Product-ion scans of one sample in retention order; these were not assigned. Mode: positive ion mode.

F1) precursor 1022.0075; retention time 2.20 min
++++ (> 70 %): 943.997
+++ (30–70 %): 945.011
++ (10–30 %): 602.796 / 696.724 / 393.306 / 841.589 / 794.694 / 926.239 / 830.678 / 658.675
+ (≤ 10 %): 923.056 / 168.062 / 844.854 / 946.511 / 944.932

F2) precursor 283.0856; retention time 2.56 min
++++ (> 70 %): 136.062
++ (10–30 %): 227.906 / 230.927 / 262.922 / 119.036 / 265.239 / 162.974 / 226.909 / 239.060 / 159.095 / 258.873 / 125.131 / 130.004 / 265.145 / 211.977 / 149.130 / 155.032 / 264.912

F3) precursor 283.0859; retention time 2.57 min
++++ (> 70 %): 136.062
++ (10–30 %): 209.951 / 252.996 / 175.933 / 119.038 / 175.002 / 124.016 / 100.957 / 231.248 / 144.008 / 226.922 / 264.902 / 142.981 / 180.984 / 262.915 / 225.115 / 148.989 / 278.947

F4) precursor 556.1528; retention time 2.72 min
++++ (> 70 %): 136.061
++ (10–30 %): 198.118 / 434.021 / 399.869 / 181.102
+ (≤ 10 %): 216.084 / 315.147 / 409.187 / 207.069 / 396.811 / 293.685 / 455.822 / 137.060 / 323.941 / 405.155 / 293.920 / 333.153 / 183.124

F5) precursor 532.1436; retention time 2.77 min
++++ (> 70 %): 112.050
++ (10–30 %): 161.062 / 213.109 / 186.088 / 400.993 / 435.025 / 336.964 / 129.101 / 469.025 / 310.112 / 364.950 / 439.745 / 107.967 / 316.180 / 382.462 / 474.948 / 113.058 / 130.099

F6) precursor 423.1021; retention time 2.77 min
++++ (> 70 %): 112.050
+++ (30–70 %): 136.060 / 216.086
++ (10–30 %): 335.698 / 191.029 / 260.924 / 315.154 / 368.105 / 199.013 / 117.096 / 143.987 / 308.194 / 124.067 / 152.051 / 377.194 / 411.958 / 174.984 / 320.084

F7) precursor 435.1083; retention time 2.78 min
++++ (> 70 %): 136.060
++ (10–30 %): 216.085 / 321.112 / 186.148
+ (≤ 10 %): 326.076 / 181.105 / 380.200 / 396.446 / 109.099 / 344.188 / 180.928 / 354.034 / 136.119 / 200.991 / 346.874 / 433.371 / 137.061 / 325.160

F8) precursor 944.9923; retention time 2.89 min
++++ (> 70 %): 753.798 / 526.016 / 267.122 / 374.151 / 786.810 / 771.666 / 805.667 / 815.781
+++ (30–70 %): 483.054 / 554.967

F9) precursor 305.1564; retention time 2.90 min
++++ (> 70 %): 305.157
++ (10–30 %): 101.961 / 155.070 / 208.141 / 180.126 / 151.069 / 263.905 / 122.071 / 239.152 / 198.917 / 276.906 / 241.120 / 251.940 / 103.055 / 238.894 / 216.920 / 222.929 / 242.196

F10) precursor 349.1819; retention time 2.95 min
++++ (> 70 %): 349.181
++ (10–30 %): 115.089 / 235.977 / 175.124 / 231.971 / 317.189 / 264.941 / 293.112 / 203.025 / 213.900 / 110.068 / 233.043 / 196.913 / 139.006 / 201.147 / 233.015 / 255.153
+ (≤ 10 %): 129.104

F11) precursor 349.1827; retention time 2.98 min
++++ (> 70 %): 349.184
++ (10–30 %): 303.191
+ (≤ 10 %): 267.921 / 300.922 / 161.135 / 239.149 / 291.904 / 123.007 / 230.126 / 280.945 / 293.184 / 211.045 / 345.941 / 110.072 / 299.918 / 248.070 / 267.093 / 129.100

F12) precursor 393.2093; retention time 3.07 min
++++ (> 70 %): 393.205
++ (10–30 %): 254.077 / 314.861 / 248.139 / 225.976 / 249.900 / 107.054 / 129.100 / 99.090 / 240.903 / 176.943 / 211.149 / 148.072 / 146.120 / 158.088 / 197.170 / 293.136 / 313.140

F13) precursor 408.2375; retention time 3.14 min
++++ (> 70 %): 408.240
++ (10–30 %): 235.085 / 270.156 / 359.722 / 246.124 / 227.060 / 295.153 / 381.205 / 399.734 / 329.191 / 120.081 / 360.204 / 272.109 / 114.064 / 243.148 / 289.214 / 216.094 / 312.883

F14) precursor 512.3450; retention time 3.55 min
++++ (> 70 %): 171.112
++ (10–30 %): 143.117 / 227.171 / 284.195 / 318.150 / 382.944 / 291.119 / 392.041 / 362.146 / 285.213 / 239.162 / 418.939 / 159.091 / 213.153 / 281.008
+ (≤ 10 %): 339.178 / 431.095 / 136.073

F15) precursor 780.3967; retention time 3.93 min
++++ (> 70 %): 780.397
++ (10–30 %): 135.051 / 144.068 / 325.896 / 572.940 / 582.728 / 159.089 / 138.055 / 168.067 / 391.213 / 532.260 / 430.154 / 576.284 / 701.856 / 507.177 / 530.907 / 267.113 / 508.218

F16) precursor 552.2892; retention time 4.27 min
++++ (> 70 %): 184.073
++ (10–30 %): 233.088 / 403.339 / 195.080 / 352.882 / 197.083 / 277.175 / 394.895 / 157.099 / 265.045 / 476.263 / 109.102 / 185.079 / 186.072 / 433.943 / 169.979 / 306.042 / 309.121

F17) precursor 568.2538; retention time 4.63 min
++++ (> 70 %): 277.179
+++ (30–70 %): 351.217
++ (10–30 %): 383.246 / 295.187 / 278.179 / 137.060 / 231.170 / 364.220 / 138.058 / 249.183 / 409.385
+ (≤ 10 %): 146.072 / 176.113 / 193.130 / 384.241 / 477.950 / 213.170 / 232.169

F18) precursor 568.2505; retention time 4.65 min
++++ (> 70 %): 277.181
+++ (30–70 %): 351.215
++ (10–30 %): 137.060 / 249.183 / 278.182 / 231.171 / 383.241 / 352.225 / 165.089
+ (≤ 10 %): 364.196 / 364.228 / 384.236 / 109.104 / 439.274 / 191.108 / 163.074 / 179.107 / 232.169

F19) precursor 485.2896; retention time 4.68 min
++++ (> 70 %): 412.284
+++ (30–70 %): 413.286 / 430.294 / 337.251
++ (10–30 %): 431.295 / 474.261
+ (≤ 10 %): 338.256 / 319.246 / 466.320 / 448.312 / 158.080 / 320.250 / 485.291 / 414.294 / 135.125 / 432.290 / 209.133 / 227.148

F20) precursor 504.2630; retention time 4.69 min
++++ (> 70 %): 504.265
+ (≤ 10 %): 486.254 / 461.419 / 162.022 / 144.062 / 245.148 / 412.289 / 487.257 / 293.187 / 349.165 / 453.226 / 145.013 / 401.184 / 495.242 / 133.104 / 417.742 / 390.315 / 179.048

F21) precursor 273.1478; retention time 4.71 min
++++ (> 70 %): 244.135 / 107.084 / 231.142
+++ (30–70 %): 253.132 / 113.982 / 181.048 / 99.986 / 147.117 / 197.094 / 213.126 / 194.112 / 177.091 / 220.115 / 91.056 / 235.127 / 232.942
++ (10–30 %): 223.105 / 243.738

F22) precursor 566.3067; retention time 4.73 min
++++ (> 70 %): 277.177
+++ (30–70 %): 184.073 / 351.217 / 365.223
++ (10–30 %): 364.204 / 332.921 / 452.853 / 446.994 / 377.059 / 229.116 / 185.074 / 197.005 / 323.035 / 137.056 / 249.190 / 337.344 / 301.129 / 335.183

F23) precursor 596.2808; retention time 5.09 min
++++ (> 70 %): 305.212
+++ (30–70 %): 594.367 / 104.108 / 379.247 / 277.215 / 132.101
++ (10–30 %): 307.202 / 426.878 / 513.263 / 321.014 / 137.059 / 306.217 / 412.274 / 159.110 / 200.174 / 487.332 / 380.257 / 165.054

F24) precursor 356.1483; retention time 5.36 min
++++ (> 70 %): 275.122
+++ (30–70 %): 356.151 / 156.035 / 228.059
++ (10–30 %): 194.094 / 158.998 / 293.058 / 219.056 / 311.071 / 231.021 / 105.071 / 182.030 / 170.997 / 201.010 / 131.001 / 321.049 / 119.087 / 203.026

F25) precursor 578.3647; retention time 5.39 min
++++ (> 70 %): 578.367 / 104.108
+++ (30–70 %): 560.354
++ (10–30 %): 184.071 / 416.847 / 204.030 / 481.856 / 177.081 / 281.008 / 107.963 / 277.168 / 450.895 / 183.103 / 561.356 / 234.125 / 364.958 / 576.296 / 123.038

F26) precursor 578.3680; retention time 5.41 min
++++ (> 70 %): 578.371
+++ (30–70 %): 104.107 / 560.359
++ (10–30 %): 132.101 / 105.111 / 380.413 / 184.076 / 561.364 / 461.081 / 171.104 / 388.239 / 222.178 / 422.327 / 190.128 / 376.905 / 476.959 / 140.144 / 220.939

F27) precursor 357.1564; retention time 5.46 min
++++ (> 70 %): 276.129 / 357.162 / 156.036
+++ (30–70 %): 293.057 / 228.058 / 131.001 / 182.033 / 219.010 / 158.996 / 315.158 / 147.035
++ (10–30 %): 321.052 / 233.031 / 203.022 / 194.100 / 183.046 / 219.059 / 311.063

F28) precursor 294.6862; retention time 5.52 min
++++ (> 70 %): 184.073
+++ (30–70 %): 124.999 / 179.143 / 193.158
++ (10–30 %): 149.135 / 123.082 / 223.093 / 219.110 / 155.085 / 144.040 / 186.102 / 133.065 / 211.989 / 180.146 / 210.904 / 165.057 / 204.931 / 138.095

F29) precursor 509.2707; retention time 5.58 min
++++ (> 70 %): 509.267
++ (10–30 %): 104.110 / 327.882 / 427.075 / 421.946 / 369.022 / 302.041 / 344.886 / 386.382 / 260.133 / 328.123 / 191.105 / 121.101 / 350.933 / 164.081 / 230.063 / 332.896 / 264.031

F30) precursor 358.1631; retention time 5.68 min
++++ (> 70 %): 156.035 / 277.139
+++ (30–70 %): 147.028 / 358.168 / 203.022 / 237.063 / 159.000
++ (10–30 %): 171.078 / 209.048 / 314.057 / 229.062 / 104.030 / 223.021 / 131.086 / 145.054 / 147.099 / 220.059 / 243.108

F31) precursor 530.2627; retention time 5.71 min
++++ (> 70 %): 285.239
+++ (30–70 %): 275.120 / 303.256 / 211.206 / 276.128
++ (10–30 %): 530.262 / 257.201 / 286.245 / 111.045 / 230.123 / 424.164 / 511.252 / 311.066 / 181.115 / 212.213 / 304.252 / 331.213 / 187.151

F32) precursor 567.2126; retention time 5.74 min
++++ (> 70 %): 146.982
+++ (30–70 %): 505.232 / 381.236 / 506.235
++ (10–30 %): 382.243 / 359.260 / 564.302 / 148.985 / 104.107 / 360.262
+ (≤ 10 %): 184.077 / 507.234 / 164.994 / 208.006 / 295.157 / 121.104 / 396.399 / 217.084

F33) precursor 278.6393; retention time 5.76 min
++++ (> 70 %): 184.073 / 240.097
+++ (30–70 %): 212.946 / 105.002 / 181.026 / 112.991 / 124.999 / 198.975 / 162.944
++ (10–30 %): 217.126 / 154.919 / 167.064 / 249.099 / 251.016 / 119.084 / 237.089 / 154.944 / 210.084

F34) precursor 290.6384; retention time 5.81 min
++++ (> 70 %): 104.108
+++ (30–70 %): 184.073 / 125.002 / 112.992 / 217.049 / 210.967 / 231.075 / 208.001
++ (10–30 %): 240.036 / 162.945 / 240.100 / 156.070 / 172.071 / 277.085 / 108.999 / 151.127 / 119.930 / 213.048

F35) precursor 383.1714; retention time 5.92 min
++++ (> 70 %): 302.146 / 383.173
+++ (30–70 %): 156.032 / 221.120 / 177.007 / 228.057
++ (10–30 %): 275.045 / 149.012 / 305.141 / 209.012 / 288.352 / 367.194 / 267.058 / 317.168 / 237.066 / 276.126 / 225.011 / 229.182

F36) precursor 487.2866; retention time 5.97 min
++++ (> 70 %): 487.286
++ (10–30 %): 216.063 / 280.142 / 104.117 / 331.257 / 208.127 / 265.149 / 331.344 / 468.306 / 184.071 / 333.070 / 159.018 / 453.282 / 185.040 / 459.293 / 389.928 / 281.145 / 351.019

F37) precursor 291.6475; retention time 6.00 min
++++ (> 70 %): 184.073 / 240.099
+++ (30–70 %): 124.998 / 181.025 / 210.972 / 104.106
++ (10–30 %): 166.055 / 180.953 / 162.947 / 223.151 / 248.038 / 209.035 / 118.918 / 158.038 / 211.065 / 165.021 / 243.943 / 253.113

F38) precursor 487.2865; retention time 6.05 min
++++ (> 70 %): 487.292
++ (10–30 %): 289.156 / 309.674 / 273.029 / 312.908 / 227.123 / 150.131 / 326.061 / 132.107 / 280.052 / 140.111 / 125.002 / 171.102 / 313.256 / 349.217 / 158.998 / 203.105 / 279.230

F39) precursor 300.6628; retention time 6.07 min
++++ (> 70 %): 104.107 / 234.135
+++ (30–70 %): 132.101 / 184.071 / 210.963 / 124.998 / 240.095 / 282.279 / 224.069 / 231.073
++ (10–30 %): 139.007 / 258.040 / 209.047 / 136.931 / 166.063 / 167.039 / 289.118 / 274.109

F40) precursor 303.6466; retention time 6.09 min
++++ (> 70 %): 184.073
+++ (30–70 %): 240.101 / 112.990 / 104.106
++ (10–30 %): 125.000 / 180.957 / 131.003 / 162.946 / 236.982 / 259.099 / 210.964 / 242.253 / 163.017 / 91.054 / 119.084 / 158.035 / 234.132 / 223.063

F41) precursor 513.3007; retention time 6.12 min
++++ (> 70 %): 513.303
+ (≤ 10 %): 104.110 / 430.918 / 249.030 / 105.100 / 401.184 / 177.125 / 111.075 / 231.118 / 279.123 / 184.068 / 290.967 / 205.152 / 351.124 / 261.220 / 265.142 / 135.115 / 339.134

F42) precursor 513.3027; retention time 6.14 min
++++ (> 70 %): 513.302
++ (10–30 %): 184.075 / 95.086
+ (≤ 10 %): 163.026 / 228.063 / 255.055 / 402.852 / 457.282 / 510.239 / 382.217 / 261.229 / 353.249 / 411.207 / 163.151 / 314.046 / 147.115 / 195.032 / 370.208

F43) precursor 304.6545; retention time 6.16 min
++++ (> 70 %): 184.073 / 240.099
+++ (30–70 %): 181.027 / 124.999
++ (10–30 %): 136.929 / 104.106 / 185.077 / 112.992 / 228.980 / 149.033 / 198.967 / 241.099 / 233.092 / 166.060 / 162.941 / 210.965 / 169.098 / 108.056

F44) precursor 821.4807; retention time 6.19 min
++++ (> 70 %): 289.152
++ (10–30 %): 290.156 / 307.164
+ (≤ 10 %): 555.315 / 308.145 / 292.152 / 330.181 / 461.294 / 652.331 / 308.168 / 556.320 / 732.266 / 237.110 / 425.140 / 289.088 / 568.323 / 158.962 / 307.126

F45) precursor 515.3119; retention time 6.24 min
++++ (> 70 %): 104.106 / 459.247
++ (10–30 %): 515.312 / 513.309 / 395.068 / 460.251 / 279.116 / 485.774 / 507.302
+ (≤ 10 %): 250.029 / 421.366 / 123.078 / 202.011 / 300.263 / 486.765 / 106.012 / 479.324 / 152.022

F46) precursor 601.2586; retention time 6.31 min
++++ (> 70 %): 601.263
+ (≤ 10 %): 393.259 / 363.242 / 146.980 / 121.102 / 270.989 / 313.272 / 345.030 / 107.963 / 286.975 / 389.228 / 312.213 / 127.142 / 507.216 / 559.251 / 243.046 / 289.996 / 557.789

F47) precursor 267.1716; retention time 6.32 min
++++ (> 70 %): 98.984
++ (10–30 %): 244.074 / 224.003 / 97.074 / 59.938 / 198.912 / 110.974 / 204.992
+ (≤ 10 %): 154.949 / 250.130 / 229.074 / 241.077 / 237.944 / 252.958 / 170.909 / 196.949 / 227.060 / 100.041

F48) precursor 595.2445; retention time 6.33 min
++++ (> 70 %): 595.242
++ (10–30 %): 264.967 / 375.029 / 282.978 / 358.019 / 300.992 / 387.250 / 182.993 / 211.144 / 536.228 / 369.235 / 476.257 / 577.247 / 421.223 / 193.081 / 210.971 / 393.299 / 301.167

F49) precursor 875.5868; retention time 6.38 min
++++ (> 70 %): 438.296
+++ (30–70 %): 439.299
++ (10–30 %): 420.276
+ (≤ 10 %): 395.257 / 440.301 / 482.265 / 389.301 / 284.297 / 438.394 / 155.009 / 460.300 / 365.266 / 396.265 / 295.054 / 266.255 / 195.096 / 132.086 / 677.253

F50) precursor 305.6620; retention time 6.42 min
++++ (> 70 %): 240.096 / 192.958
+++ (30–70 %): 154.940 / 136.931 / 172.954 / 184.076 / 210.967 / 241.098 / 145.102 / 125.001 / 181.026 / 118.919 / 152.029 / 158.038 / 112.992 / 247.982 / 223.077
++ (10–30 %): 104.109

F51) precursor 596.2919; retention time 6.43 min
++++ (> 70 %): 207.999 / 389.303
+++ (30–70 %): 535.278 / 282.978 / 184.073 / 411.287 / 146.982
++ (10–30 %): 387.260 / 264.967 / 509.269 / 594.350 / 369.220 / 321.203 / 164.995 / 105.110 / 263.198 / 124.993 / 335.187

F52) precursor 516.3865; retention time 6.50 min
++++ (> 70 %): 516.388
+++ (30–70 %): 104.107
++ (10–30 %): 132.104 / 105.108 / 411.211 / 365.019 / 118.124 / 381.155 / 432.857 / 178.112 / 282.090 / 338.174 / 310.315 / 396.779
+ (≤ 10 %): 181.024 / 513.201 / 376.009 / 505.211

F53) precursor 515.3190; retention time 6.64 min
++++ (> 70 %): 515.318
++ (10–30 %): 459.293
+ (≤ 10 %): 170.124 / 349.987 / 469.301 / 107.969 / 349.209 / 293.061 / 436.974 / 241.878 / 324.895 / 427.232 / 233.076 / 423.235 / 139.070 / 184.067 / 262.118 / 300.922

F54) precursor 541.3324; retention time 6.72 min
++++ (> 70 %): 541.337
++ (10–30 %): 482.263 / 279.153 / 253.117 / 434.212 / 442.483 / 197.075 / 255.160 / 305.197 / 198.940 / 425.309 / 137.014 / 276.943 / 329.116 / 419.831 / 283.154 / 261.825 / 413.227

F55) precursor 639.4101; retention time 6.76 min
++++ (> 70 %): 639.409
+++ (30–70 %): 184.072
++ (10–30 %): 211.095 / 251.158 / 448.810 / 160.069 / 392.888 / 601.854 / 204.144 / 372.164 / 504.975 / 396.950 / 311.101 / 389.825 / 595.232 / 636.435 / 348.028 / 329.860

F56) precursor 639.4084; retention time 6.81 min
++++ (> 70 %): 184.073
++ (10–30 %): 185.150 / 185.075 / 471.286 / 484.854 / 554.330 / 158.965 / 411.276 / 219.109 / 248.939 / 365.152 / 270.316 / 506.873 / 163.104 / 455.347 / 579.207 / 463.208 / 489.312

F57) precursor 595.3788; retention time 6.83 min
++++ (> 70 %): 595.381
++ (10–30 %): 184.072 / 244.083 / 347.248 / 111.117 / 340.686 / 539.100 / 321.103 / 193.083 / 179.067 / 481.952 / 185.071 / 269.094 / 164.929 / 378.854 / 308.275 / 173.141 / 345.042

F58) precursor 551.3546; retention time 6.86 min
++++ (> 70 %): 551.358
+++ (30–70 %): 184.074
++ (10–30 %): 461.271 / 185.085 / 137.103 / 373.104 / 124.076 / 223.143 / 145.063 / 192.962 / 207.995 / 477.354 / 442.855 / 464.317 / 352.239 / 450.227 / 107.965 / 325.332

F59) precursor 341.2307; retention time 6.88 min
++++ (> 70 %): 137.060
+++ (30–70 %): 138.063
++ (10–30 %): 111.044 / 147.118 / 151.076 / 232.175 / 231.172
+ (≤ 10 %): 103.094 / 179.032 / 144.090 / 212.125 / 109.064 / 123.115 / 213.165 / 155.072 / 111.081 / 211.068 / 161.089

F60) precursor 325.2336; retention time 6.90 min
++++ (> 70 %): 186.223
+++ (30–70 %): 122.910 / 191.064 / 230.090 / 119.958 / 183.033 / 187.230 / 167.047 / 115.029 / 262.939 / 150.971 / 280.868 / 136.929 / 239.152 / 91.052 / 322.102 / 164.936 / 184.938

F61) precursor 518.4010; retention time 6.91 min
++++ (> 70 %): 518.402
+++ (30–70 %): 104.108
++ (10–30 %): 210.999 / 348.911 / 291.302
+ (≤ 10 %): 136.007 / 484.353 / 391.248 / 121.096 / 353.925 / 136.965 / 105.110 / 132.102 / 313.337 / 233.134 / 349.183 / 345.211 / 191.138

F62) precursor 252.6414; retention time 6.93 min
++++ (> 70 %): 136.930
+++ (30–70 %): 118.919 / 154.941
++ (10–30 %): 172.951 / 176.957 / 190.966 / 192.952 / 174.947
+ (≤ 10 %): 229.984 / 231.979 / 128.985 / 187.957 / 144.936 / 120.935 / 228.998 / 195.013 / 211.979 / 137.012

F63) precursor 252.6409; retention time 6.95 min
++++ (> 70 %): 136.932
+++ (30–70 %): 118.920 / 154.941
++ (10–30 %): 172.951 / 176.961 / 206.960 / 192.960 / 229.980 / 99.992 / 118.995 / 170.964 / 210.974 / 233.158 / 180.917 / 236.100 / 149.131 / 193.968 / 118.000

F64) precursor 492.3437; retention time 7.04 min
++++ (> 70 %): 320.330
+++ (30–70 %): 338.341
++ (10–30 %): 321.330 / 412.176 / 109.101 / 372.908 / 223.131 / 289.099 / 248.901 / 293.170 / 403.283 / 419.323 / 433.341 / 155.006 / 276.890
+ (≤ 10 %): 418.311 / 179.107 / 398.875

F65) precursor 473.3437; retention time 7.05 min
++++ (> 70 %): 473.340
++ (10–30 %): 320.273 / 268.931 / 293.122 / 335.118 / 277.105 / 441.169 / 372.251 / 178.025 / 444.830 / 217.131 / 224.071 / 378.242 / 185.142 / 394.246
+ (≤ 10 %): 203.019 / 261.837 / 290.959

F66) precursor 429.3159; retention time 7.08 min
++++ (> 70 %): 429.319
++ (10–30 %): 255.118 / 339.207 / 352.355 / 174.984 / 184.076 / 251.100 / 174.072 / 326.190 / 292.931 / 314.176 / 407.261 / 161.133 / 245.933 / 266.986 / 261.078 / 413.239
+ (≤ 10 %): 351.194

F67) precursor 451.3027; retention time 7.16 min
++++ (> 70 %): 433.290 / 415.283
+++ (30–70 %): 334.208 / 400.265
++ (10–30 %): 332.196 / 434.294 / 451.305 / 291.034 / 233.906 / 203.147 / 179.139 / 205.118 / 251.155 / 305.214 / 203.099 / 403.275 / 357.199 / 293.177

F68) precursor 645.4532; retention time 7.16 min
++++ (> 70 %): 645.452
+++ (30–70 %): 104.106 / 132.100
++ (10–30 %): 389.218 / 454.307 / 457.107 / 226.946 / 366.880 / 216.124 / 587.291 / 295.106 / 391.166 / 475.287 / 235.086 / 195.007 / 253.110 / 238.040 / 357.172

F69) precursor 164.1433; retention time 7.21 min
++++ (> 70 %): 135.104
++ (10–30 %): 134.095 / 149.122 / 120.077 / 147.088 / 156.030 / 150.123 / 137.114 / 164.140 / 121.092 / 148.115 / 84.956 / 119.083 / 136.109
+ (≤ 10 %): 133.092 / 135.164 / 146.097

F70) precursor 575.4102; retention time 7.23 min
++++ (> 70 %): 575.409
++ (10–30 %): 343.705 / 573.371 / 351.899 / 91.071 / 254.944 / 331.320 / 158.960 / 308.970 / 389.299 / 291.228 / 233.231 / 311.259 / 107.963 / 573.316 / 393.332
+ (≤ 10 %): 426.048 / 279.190

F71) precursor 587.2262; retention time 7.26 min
++++ (> 70 %): 587.229
++ (10–30 %): 221.122
+ (≤ 10 %): 439.156 / 527.202 / 115.070 / 425.260 / 296.869 / 367.193 / 484.215 / 382.889 / 512.212 / 541.223 / 584.362 / 107.971 / 281.068 / 513.227 / 350.840 / 409.167

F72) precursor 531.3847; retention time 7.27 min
++++ (> 70 %): 531.385
++ (10–30 %): 367.188 / 529.354 / 209.121 / 295.225 / 391.142 / 228.938 / 435.174 / 107.965
+ (≤ 10 %): 243.943 / 477.354 / 184.076 / 407.245 / 409.175 / 462.278 / 390.839 / 205.910 / 386.226

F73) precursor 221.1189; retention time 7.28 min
++++ (> 70 %): 131.000
+++ (30–70 %): 112.991 / 131.084 / 145.103
++ (10–30 %): 153.020 / 134.946 / 149.015 / 169.105 / 156.072 / 105.068 / 91.052 / 95.088 / 138.919 / 121.061 / 141.074 / 147.076 / 109.048 / 133.986

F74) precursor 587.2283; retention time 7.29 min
++++ (> 70 %): 587.226
++ (10–30 %): 407.903 / 490.143 / 499.194 / 469.097
+ (≤ 10 %): 544.244 / 543.237 / 367.200 / 425.267 / 509.199 / 226.946 / 417.282 / 369.010 / 511.198 / 585.323 / 185.076 / 446.993 / 298.898

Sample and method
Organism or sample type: Acropora yongei
Instrument: maXis
Sample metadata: extract: 70% methanol; material: coral tissue extract; method: C18 UPLC, positive ESI, maXis Q-TOF
Project: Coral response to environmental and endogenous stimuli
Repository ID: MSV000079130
